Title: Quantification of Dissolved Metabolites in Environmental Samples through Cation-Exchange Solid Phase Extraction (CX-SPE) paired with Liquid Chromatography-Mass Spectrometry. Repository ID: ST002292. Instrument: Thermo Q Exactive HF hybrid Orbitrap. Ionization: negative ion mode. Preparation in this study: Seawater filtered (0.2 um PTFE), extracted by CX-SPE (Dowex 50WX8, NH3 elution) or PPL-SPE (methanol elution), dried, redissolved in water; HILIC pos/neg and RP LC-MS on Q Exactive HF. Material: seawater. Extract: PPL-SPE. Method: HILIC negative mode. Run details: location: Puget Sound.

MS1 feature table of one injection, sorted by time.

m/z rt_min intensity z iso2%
305.140 1.66 1.6e5 - -
347.114 1.66 1.6e5 - -
265.145 1.66 1.5e5 - -
277.145 1.66 1.3e5 - -
345.135 1.66 1.3e5 - -
215.128 1.66 1.2e5 - -
275.129 1.66 1.0e5 - -
405.192 1.66 1.0e5 - -
61.027 1.66 9.0e4 - -
375.182 1.66 9.0e4 - -
403.176 1.66 8.9e4 - -
355.177 1.66 8.2e4 - -
347.187 1.66 8.0e4 - -
219.066 1.66 7.5e4 - -
322.138 1.66 7.2e4 - -
364.149 1.66 6.8e4 - -
289.145 1.66 6.5e4 - -
243.124 1.67 3.5e5 - -
293.140 1.67 2.4e5 - -
356.759 1.67 2.2e5 - -
277.108 1.67 1.9e5 - -
375.145 1.67 1.8e5 - -
197.118 1.67 1.5e5 - -
261.114 1.67 1.4e5 - -
223.134 1.67 1.4e5 - -
195.029 1.67 1.4e5 - -
221.118 1.67 1.4e5 - -
177.092 1.67 1.4e5 - -
137.096 1.67 1.1e5 - -
276.869 1.67 1.1e5 - -
191.071 1.67 1.0e5 - -
275.093 1.67 9.8e4 - -
179.107 1.67 9.7e4 - -
247.098 1.67 9.5e4 - -
213.022 1.67 9.5e4 - -
228.070 1.67 9.5e4 - -
103.039 1.67 8.3e4 - -
267.161 1.67 8.3e4 - -
227.176 1.67 8.2e4 - -
357.156 1.67 6.8e4 - -
243.160 1.67 6.5e4 - -
310.138 1.67 6.3e4 - -
233.155 1.67 5.9e4 - -
349.202 1.67 4.8e4 - -
279.124 1.69 3.4e5 - -
237.113 1.69 2.6e5 - -
242.176 1.69 2.1e5 - -
251.129 1.69 2.0e5 - -
209.118 1.69 1.3e5 - -
333.171 1.69 1.2e5 - -
179.034 1.69 1.1e5 - -
313.166 1.69 9.7e4 - -
149.096 1.69 8.6e4 - -
296.123 1.69 8.0e4 - -
144.066 1.69 7.2e4 - -
233.082 1.69 5.7e4 - -
175.076 1.69 5.4e4 - -
159.102 1.71 2.2e5 - -
239.129 1.71 1.9e5 - -
307.156 1.71 1.7e5 - -
155.107 1.71 1.3e5 - -
201.149 1.71 1.3e5 - -
165.019 1.71 1.3e5 - -
207.066 1.71 1.0e5 - -
271.156 1.71 8.5e4 - -
336.154 1.71 5.2e4 - -
265.109 1.72 2.4e5 - -
89.013 1.72 1.5e5 - -
210.078 1.72 1.4e5 - -
207.102 1.72 1.0e5 - -
235.134 1.72 1.0e5 - -
233.118 1.72 9.9e4 - -
303.124 1.72 9.2e4 - -
205.050 1.72 8.9e4 - -
393.192 1.72 7.6e4 - -
300.193 1.72 7.4e4 - -
247.061 1.72 6.2e4 - -
391.104 1.72 5.8e4 - -
267.124 1.74 3.5e5 - -
255.124 1.74 3.4e5 - -
145.086 1.74 2.9e5 - -
240.951 1.74 2.7e5 - -
226.935 1.74 2.6e5 - -
285.135 1.74 2.5e5 - -
99.044 1.74 2.4e5 - -
242.949 1.74 2.3e5 - -
228.933 1.74 2.2e5 - -
153.022 1.74 1.9e5 - -
305.104 1.74 1.5e5 - -
235.098 1.74 1.3e5 - -
277.072 1.74 1.3e5 - -
219.102 1.74 1.0e5 - -
329.161 1.74 1.0e5 - -
125.096 1.74 9.4e4 - -
307.083 1.74 9.0e4 - -
365.197 1.74 8.3e4 - -
289.130 1.74 7.3e4 - -
195.102 1.75 2.9e5 - -
165.091 1.75 2.0e5 - -
294.844 1.75 1.3e5 - -
